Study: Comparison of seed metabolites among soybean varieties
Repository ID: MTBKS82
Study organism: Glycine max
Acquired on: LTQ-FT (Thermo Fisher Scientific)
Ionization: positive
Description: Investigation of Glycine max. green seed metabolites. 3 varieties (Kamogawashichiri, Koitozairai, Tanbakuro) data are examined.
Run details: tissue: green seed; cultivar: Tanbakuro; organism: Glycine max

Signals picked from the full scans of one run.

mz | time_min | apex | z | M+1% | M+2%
468.135 | 18.22 | 9.9e2 | - | - | -
249.206 | 18.26 | 1.2e3 | - | - | -
1139.653 | 18.31 | 3.8e3 | 1 | 73 | -
540.613 | 18.31 | 1.4e3 | - | - | -
810.962 | 18.31 | 1.2e3 | - | - | -
810.828 | 18.31 | 1.2e3 | - | - | -
380.042 | 18.31 | 1.1e3 | - | - | -
481.098 | 18.35 | 3.4e3 | 1 | 35 | -
810.851 | 18.35 | 8.2e2 | - | - | -
469.354 | 18.40 | 1.6e3 | - | - | -
1101.746 | 18.40 | 1.4e3 | - | - | -
571.239 | 18.44 | 4.2e3 | - | - | -
919.252 | 18.44 | 1.1e3 | - | - | -
378.051 | 18.44 | 9.3e2 | - | - | -
625.292 | 18.44 | 9.1e2 | - | - | -
811.419 | 18.49 | 4.7e3 | - | - | -
289.071 | 18.49 | 1.9e3 | - | - | -
867.250 | 18.49 | 1.8e3 | - | - | -
551.351 | 18.49 | 1.6e3 | - | - | -
376.019 | 18.49 | 1.5e3 | - | - | -
387.191 | 18.49 | 1.2e3 | - | - | -
867.163 | 18.54 | 3.2e3 | - | - | -
378.016 | 18.59 | 1.5e3 | - | - | -
408.223 | 18.64 | 2.4e3 | - | - | -
696.286 | 18.67 | 4.1e3 | - | - | -
145.541 | 18.67 | 3.9e3 | - | - | -
679.228 | 18.67 | 3.7e3 | - | - | -
679.278 | 18.67 | 2.3e3 | - | - | -
406.213 | 18.67 | 2.2e3 | - | - | -
406.196 | 18.67 | 1.7e3 | - | - | -
145.539 | 18.67 | 1.2e3 | - | - | -
291.095 | 18.71 | 4.2e3 | - | - | -
145.543 | 18.71 | 3.4e3 | - | - | -
291.070 | 18.71 | 2.6e3 | - | - | -
291.068 | 18.71 | 1.9e3 | - | - | -
145.541 | 18.71 | 1.8e3 | - | - | -
146.044 | 18.71 | 1.5e3 | - | - | -
292.093 | 18.75 | 3.4e3 | - | - | -
145.543 | 18.75 | 2.6e3 | - | - | -
598.167 | 18.75 | 2.6e3 | - | - | -
